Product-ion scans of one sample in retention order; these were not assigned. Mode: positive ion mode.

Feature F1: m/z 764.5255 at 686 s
(101.071,2)
(117.089,1)
(226.953,2)
(467.310,1)
(667.795,1)
(679.448,1)
(701.494,1)
(716.159,2)
(744.837,2)
(745.168,2)
(745.503,1)
(751.502,1)
(751.748,2)
(760.517,2)
(760.844,3)
(761.173,1)
(761.497,1)
(762.503,4)
(762.602,1)
(762.759,5)
(762.999,4)
(764.528,100)

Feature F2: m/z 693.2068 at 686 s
(667.457,94)
(667.791,100)
(668.125,64)
(668.460,26)
(668.796,12)
(689.703,5)
(691.461,6)
(693.209,39)

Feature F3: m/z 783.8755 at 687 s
(409.267,1)
(438.286,1)
(467.313,1)
(525.355,1)
(583.390,1)
(759.510,1)
(764.195,2)
(764.529,3)
(764.861,2)
(765.192,2)
(765.521,1)
(779.861,3)
(780.198,12)
(780.531,9)
(780.868,3)
(781.194,1)
(781.522,1)
(781.849,1)
(782.178,1)
(783.876,100)

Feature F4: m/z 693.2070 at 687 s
(226.950,4)
(667.455,100)
(667.791,98)
(668.124,73)
(668.459,34)
(668.795,12)
(691.464,7)
(693.208,58)

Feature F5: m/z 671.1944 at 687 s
(667.455,23)
(667.791,100)
(668.125,86)
(668.459,39)
(668.794,14)
(669.127,4)
(671.195,6)

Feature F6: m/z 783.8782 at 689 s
(409.268,1)
(447.291,1)
(496.334,1)
(525.353,1)
(764.193,2)
(764.530,2)
(764.859,2)
(765.190,2)
(765.523,1)
(779.531,1)
(779.863,3)
(780.198,12)
(780.536,6)
(780.871,3)
(781.197,1)
(781.521,1)
(781.855,1)
(782.181,1)
(783.876,100)

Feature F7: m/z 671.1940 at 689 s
(667.457,27)
(667.792,100)
(668.126,87)
(668.460,38)
(668.795,14)
(669.133,4)
(671.196,10)

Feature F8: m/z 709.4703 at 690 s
(365.138,32)
(366.141,7)
(667.461,5)
(686.132,5)
(686.809,84)
(687.142,100)
(687.477,64)
(687.810,31)
(688.150,11)
(688.484,5)
(692.956,6)
(693.213,11)
(693.460,10)
(693.712,6)
(707.485,16)
(707.720,14)

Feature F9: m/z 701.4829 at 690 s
(90.977,3)
(157.103,3)
(158.965,7)
(226.952,32)
(362.927,6)
(365.134,4)
(419.256,8)
(467.309,3)
(671.206,4)
(671.447,5)
(676.792,3)
(677.123,7)
(677.454,3)
(681.953,14)
(682.205,21)
(682.458,18)
(682.707,12)
(682.953,4)
(699.462,4)
(699.713,6)
(699.965,12)
(701.483,100)

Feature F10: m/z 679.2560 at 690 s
(117.091,5)
(337.105,48)
(338.110,9)
(365.136,100)
(366.140,26)
(389.254,5)
(409.266,5)
(438.291,6)
(467.312,5)
(467.813,4)
(496.336,5)
(525.356,7)
(659.937,11)
(660.193,13)
(660.444,10)
(660.695,8)
(675.556,7)
(676.559,12)
(676.792,34)
(677.126,37)
(677.463,26)
(677.563,4)

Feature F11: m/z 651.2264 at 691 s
(337.106,100)
(338.109,19)
(648.447,6)
(648.931,16)
(649.185,31)
(649.436,22)
(649.690,11)

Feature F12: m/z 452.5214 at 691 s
(450.412,27)
(452.522,100)

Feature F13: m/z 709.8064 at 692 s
(365.138,21)
(366.141,4)
(686.808,98)
(687.143,100)
(687.477,68)
(687.812,35)
(688.147,14)
(693.212,4)
(707.485,13)
(707.726,11)
(707.974,10)
(708.226,5)

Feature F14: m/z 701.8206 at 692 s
(158.965,11)
(226.953,42)
(365.136,8)
(409.268,5)
(447.293,4)
(631.469,4)
(633.488,6)
(670.954,5)
(671.201,6)
(677.126,4)
(681.956,17)
(682.208,29)
(682.462,16)
(682.705,14)
(682.958,8)
(683.701,4)
(686.804,5)
(699.452,7)
(699.554,4)
(699.959,18)
(700.214,17)
(701.818,100)

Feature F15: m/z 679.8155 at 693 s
(337.106,44)
(338.110,9)
(365.138,100)
(366.142,18)
(380.249,7)
(409.269,11)
(438.291,8)
(447.294,6)
(467.313,7)
(496.334,7)
(525.355,6)
(659.943,8)
(660.199,9)
(660.444,10)
(660.696,7)
(676.561,9)
(676.791,18)
(677.131,18)
(677.462,15)
(677.800,8)
(677.947,10)
(678.199,11)

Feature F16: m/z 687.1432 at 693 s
(667.462,1)
(667.794,1)
(670.950,1)
(671.204,1)
(671.452,1)
(685.445,1)
(687.143,100)

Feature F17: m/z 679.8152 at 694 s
(337.106,40)
(338.110,11)
(365.138,100)
(366.141,20)
(380.250,8)
(389.253,6)
(409.270,9)
(438.291,9)
(438.793,6)
(447.294,6)
(467.312,9)
(496.335,10)
(659.945,7)
(660.194,11)
(660.446,9)
(676.568,9)
(676.793,11)
(677.130,11)
(677.456,11)
(677.796,6)
(677.949,9)
(678.202,10)

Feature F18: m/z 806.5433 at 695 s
(226.952,4)
(780.201,5)
(783.546,90)
(783.881,100)
(784.215,73)
(784.552,34)
(784.885,18)
(785.219,7)
(803.221,5)
(803.546,4)

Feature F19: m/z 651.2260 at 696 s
(337.106,100)
(338.109,21)
(648.937,26)
(649.187,36)
(649.436,28)
(649.544,7)
(649.690,14)

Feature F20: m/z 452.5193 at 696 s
(187.038,3)
(200.202,5)
(228.232,5)
(256.267,3)
(449.453,2)
(450.410,15)
(450.474,4)
(452.517,100)

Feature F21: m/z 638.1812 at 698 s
(90.977,15)
(129.990,5)
(158.965,49)
(226.952,100)
(228.959,5)
(265.963,6)
(325.201,6)
(362.926,6)
(365.140,5)
(634.519,5)
(634.670,5)
(635.425,7)
(635.532,16)
(636.537,11)
(638.180,94)

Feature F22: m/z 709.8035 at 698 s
(365.137,10)
(686.807,97)
(687.141,100)
(687.476,74)
(687.810,36)
(688.145,16)
(688.476,5)
(706.155,7)
(706.489,8)
(706.823,7)
(707.481,10)
(707.723,9)
(707.973,9)
(708.227,5)

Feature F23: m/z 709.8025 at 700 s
(365.137,11)
(686.806,95)
(687.141,100)
(687.475,67)
(687.809,34)
(688.144,13)
(688.474,5)
(706.151,9)
(706.487,14)
(706.821,10)
(707.476,11)
(707.723,11)
(707.971,10)
(708.223,7)

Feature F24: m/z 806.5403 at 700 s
(226.953,4)
(783.543,88)
(783.878,100)
(784.213,74)
(784.549,45)
(784.879,22)
(785.211,9)
(802.884,6)
(803.223,7)
(803.558,5)

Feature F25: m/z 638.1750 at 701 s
(90.977,15)
(129.987,4)
(158.964,35)
(226.952,87)
(227.956,7)
(265.964,7)
(294.939,4)
(324.254,4)
(365.129,4)
(634.552,10)
(635.425,6)
(635.531,14)
(636.448,4)
(636.510,8)
(638.178,100)

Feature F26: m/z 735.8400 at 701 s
(226.952,10)
(686.806,49)
(687.142,88)
(687.474,64)
(687.811,25)
(688.142,9)
(688.479,5)
(718.474,10)
(718.731,17)
(718.981,19)
(719.228,12)
(719.489,5)
(732.988,4)
(733.232,8)
(733.489,7)
(735.839,100)

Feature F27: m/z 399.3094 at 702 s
(85.999,3)
(90.977,2)
(129.987,10)
(311.298,4)
(397.294,2)
(397.336,3)
(399.309,100)

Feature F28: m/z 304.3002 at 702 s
(80.050,13)
(304.301,100)

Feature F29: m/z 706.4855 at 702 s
(226.951,5)
(365.137,11)
(686.806,94)
(687.140,100)
(687.475,57)
(687.809,22)
(688.141,8)
(703.528,5)
(706.487,35)

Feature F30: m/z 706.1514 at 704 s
(226.951,12)
(365.136,15)
(685.700,5)
(686.805,100)
(687.139,96)
(687.475,53)
(687.808,23)
(688.139,8)
(703.710,4)
(706.153,69)

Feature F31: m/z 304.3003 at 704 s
(80.050,15)
(304.299,100)

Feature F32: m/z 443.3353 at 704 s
(158.963,4)
(179.068,3)
(259.037,8)
(315.094,5)
(333.110,6)
(337.105,2)
(371.166,4)
(389.174,8)
(441.319,4)
(441.424,3)
(443.334,100)

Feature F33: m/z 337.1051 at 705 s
(335.182,10)
(337.105,100)

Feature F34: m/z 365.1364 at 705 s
(90.977,39)
(105.034,4)
(158.964,31)
(226.950,9)
(243.100,6)
(363.177,2)
(363.219,3)
(365.136,100)

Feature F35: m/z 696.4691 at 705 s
(175.133,3)
(226.955,4)
(233.077,4)
(389.249,4)
(409.272,5)
(447.295,4)
(467.312,4)
(496.830,3)
(505.335,3)
(629.463,5)
(630.452,4)
(631.470,3)
(671.463,3)
(671.789,5)
(679.462,3)
(692.973,8)
(693.208,7)
(693.480,7)
(693.565,5)
(694.204,4)
(694.579,3)
(696.468,100)

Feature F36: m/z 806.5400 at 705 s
(783.542,85)
(783.878,100)
(784.212,71)
(784.546,41)
(784.879,21)
(785.215,9)
(802.888,9)
(803.223,15)
(803.554,14)
(803.892,5)

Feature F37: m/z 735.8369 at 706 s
(226.951,15)
(686.804,37)
(687.141,53)
(687.472,39)
(687.810,19)
(688.150,6)
(696.720,3)
(706.141,4)
(706.482,3)
(710.822,3)
(718.477,18)
(718.732,21)
(718.982,20)
(719.230,13)
(719.490,6)
(724.231,3)
(732.985,10)
(733.236,15)
(733.492,18)
(733.741,8)
(733.986,5)
(735.840,100)

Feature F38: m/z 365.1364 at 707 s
(90.977,31)
(91.981,3)
(105.034,3)
(158.964,26)
(226.952,10)
(243.098,5)
(363.186,3)
(365.137,100)

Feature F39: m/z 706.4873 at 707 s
(158.965,2)
(226.951,6)
(365.136,7)
(366.138,2)
(685.962,2)
(686.206,2)
(686.806,33)
(687.141,37)
(687.476,19)
(687.810,8)
(688.141,3)
(703.465,2)
(703.719,2)
(703.969,2)
(704.213,2)
(706.488,100)

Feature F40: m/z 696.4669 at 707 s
(226.954,7)
(313.202,4)
(409.271,3)
(409.773,2)
(438.291,3)
(447.294,3)
(467.309,4)
(496.329,4)
(525.359,4)
(583.401,3)
(629.445,3)
(663.694,3)
(679.449,3)
(685.456,3)
(692.713,4)
(692.967,13)
(693.217,4)
(693.473,11)
(693.567,5)
(693.959,2)
(694.566,3)
(696.467,100)

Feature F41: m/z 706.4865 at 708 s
(158.964,1)
(226.951,5)
(365.136,5)
(685.959,1)
(686.208,1)
(686.806,20)
(687.140,19)
(687.473,10)
(687.808,5)
(688.141,2)
(703.466,2)
(703.713,1)
(703.962,1)
(704.218,1)
(706.488,100)

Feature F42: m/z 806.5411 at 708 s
(226.950,7)
(783.542,86)
(783.878,100)
(784.211,79)
(784.545,48)
(784.881,23)
(785.214,11)
(802.886,15)
(803.222,28)
(803.559,18)
(803.891,9)

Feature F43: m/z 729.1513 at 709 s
(686.806,13)
(687.141,12)
(687.474,10)
(696.467,7)
(696.717,6)
(705.481,7)
(705.820,10)
(706.152,98)
(706.487,100)
(706.822,66)
(707.155,34)
(707.494,14)
(707.826,5)
(725.482,5)
(725.593,29)
(725.726,6)
(725.977,5)
(726.238,5)
(726.597,19)
(727.599,6)

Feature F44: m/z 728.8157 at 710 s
(686.812,8)
(687.140,8)
(705.823,4)
(706.154,83)
(706.488,100)
(706.822,69)
(707.157,35)
(707.487,15)
(708.223,5)
(711.228,4)
(725.479,8)
(725.592,36)
(725.725,5)
(725.981,5)
(726.595,18)

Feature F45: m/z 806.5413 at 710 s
(226.951,6)
(783.543,81)
(783.878,100)
(784.211,72)
(784.544,55)
(784.875,27)
(785.210,12)
(802.891,25)
(803.224,35)
(803.559,25)
(803.896,12)
(804.224,9)

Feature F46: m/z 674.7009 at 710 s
(129.988,10)
(158.964,6)
(197.976,4)
(226.953,14)
(265.963,13)
(319.190,3)
(337.105,42)
(365.136,83)
(366.139,8)
(653.455,4)
(671.195,6)
(671.462,15)
(671.532,5)
(671.685,4)
(671.795,13)
(672.129,10)
(674.701,100)

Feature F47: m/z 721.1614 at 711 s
(158.965,4)
(226.950,12)
(243.941,6)
(685.459,10)
(685.710,12)
(685.958,8)
(686.206,6)
(696.468,4)
(707.468,11)
(707.721,15)
(707.973,13)
(708.223,11)
(708.470,5)
(718.157,3)
(718.226,5)
(718.477,41)
(718.726,45)
(718.979,44)
(719.230,29)
(719.480,22)
(719.549,4)
(721.163,100)

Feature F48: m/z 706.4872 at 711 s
(158.964,1)
(226.950,2)
(365.136,3)
(685.959,1)
(686.211,1)
(686.806,3)
(687.141,3)
(687.475,2)
(687.815,1)
(703.466,1)
(703.715,1)
(703.963,1)
(704.216,1)
(706.488,100)

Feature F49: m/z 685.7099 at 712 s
(226.952,4)
(496.330,5)
(620.436,5)
(652.934,4)
(673.447,3)
(674.455,3)
(674.701,3)
(682.130,4)
(682.205,7)
(682.460,7)
(682.570,47)
(683.407,3)
(683.452,4)
(683.572,16)
(685.707,100)

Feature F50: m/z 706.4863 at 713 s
(226.951,1)
(365.137,2)
(685.957,1)
(686.806,2)
(687.139,2)
(687.474,1)
(703.464,1)
(703.712,1)
(706.487,100)

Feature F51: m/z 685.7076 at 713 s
(129.988,3)
(226.952,3)
(652.441,4)
(681.560,3)
(681.948,4)
(682.132,3)
(682.190,5)
(682.460,7)
(682.572,62)
(682.707,3)
(683.199,3)
(683.405,3)
(683.570,15)
(685.706,100)

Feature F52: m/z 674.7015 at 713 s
(129.987,8)
(158.965,8)
(197.976,4)
(226.951,11)
(265.965,11)
(337.105,33)
(365.135,77)
(366.138,4)
(609.481,4)
(663.445,4)
(671.194,5)
(671.444,4)
(671.799,4)
(672.130,5)
(674.699,100)

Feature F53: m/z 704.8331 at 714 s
(158.965,16)
(226.952,100)
(362.928,13)
(365.136,47)
(389.249,10)
(438.291,9)
(496.337,11)
(679.464,10)
(685.459,40)
(685.708,59)
(685.959,53)
(686.209,24)
(686.456,11)
(686.718,10)
(686.805,21)
(687.140,25)
(687.476,16)
(701.597,8)

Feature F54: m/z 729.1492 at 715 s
(706.152,95)
(706.486,100)
(706.823,64)
(707.155,33)
(707.490,14)
(707.824,5)
(725.591,7)
(726.598,6)

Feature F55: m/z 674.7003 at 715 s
(129.986,5)
(158.964,9)
(197.975,3)
(226.951,14)
(265.961,12)
(327.226,3)
(337.104,32)
(365.134,62)
(366.143,6)
(609.491,8)
(671.197,4)
(671.457,6)
(672.471,4)
(672.564,3)
(672.632,3)
(674.701,100)

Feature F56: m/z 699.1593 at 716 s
(226.952,65)
(351.222,14)
(362.926,12)
(380.246,15)
(389.250,12)
(409.269,28)
(438.287,32)
(447.291,11)
(467.307,20)
(525.352,16)
(663.448,12)
(663.694,13)
(663.947,10)
(685.460,22)
(685.706,28)
(685.959,17)
(696.139,15)
(696.465,91)
(696.712,100)
(696.966,99)
(697.216,66)
(697.469,39)

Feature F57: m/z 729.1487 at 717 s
(706.152,92)
(706.486,100)
(706.821,59)
(707.155,31)
(707.489,12)
(707.825,5)
(725.589,4)
(725.833,4)
(726.593,5)

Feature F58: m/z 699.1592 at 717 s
(226.951,75)
(313.201,13)
(362.926,13)
(380.247,19)
(389.251,13)
(409.263,25)
(438.291,27)
(447.293,17)
(467.308,19)
(467.813,21)
(496.330,12)
(525.351,15)
(554.371,14)
(685.455,26)
(685.704,28)
(685.958,21)
(686.206,13)
(696.463,63)
(696.711,100)
(696.963,85)
(697.215,41)
(697.464,22)

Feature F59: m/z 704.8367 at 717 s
(158.964,20)
(226.951,100)
(362.928,16)
(365.136,58)
(409.270,14)
(438.290,19)
(447.295,12)
(467.308,11)
(674.447,11)
(674.697,11)
(685.459,33)
(685.707,49)
(685.960,50)
(686.209,19)
(686.458,11)
(686.807,14)
(701.243,14)

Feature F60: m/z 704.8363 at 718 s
(158.965,23)
(226.951,100)
(362.925,11)
(365.135,45)
(409.267,15)
(447.297,11)
(467.312,16)
(496.329,16)
(505.333,13)
(685.458,35)
(685.710,51)
(685.958,31)
(686.213,23)
(686.453,12)
(701.224,11)
(701.468,13)

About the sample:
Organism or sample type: Homo sapiens
Mass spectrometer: impact
Preparation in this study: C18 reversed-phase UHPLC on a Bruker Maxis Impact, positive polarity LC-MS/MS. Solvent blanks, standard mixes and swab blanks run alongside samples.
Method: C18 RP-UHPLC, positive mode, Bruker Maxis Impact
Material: Urine
Data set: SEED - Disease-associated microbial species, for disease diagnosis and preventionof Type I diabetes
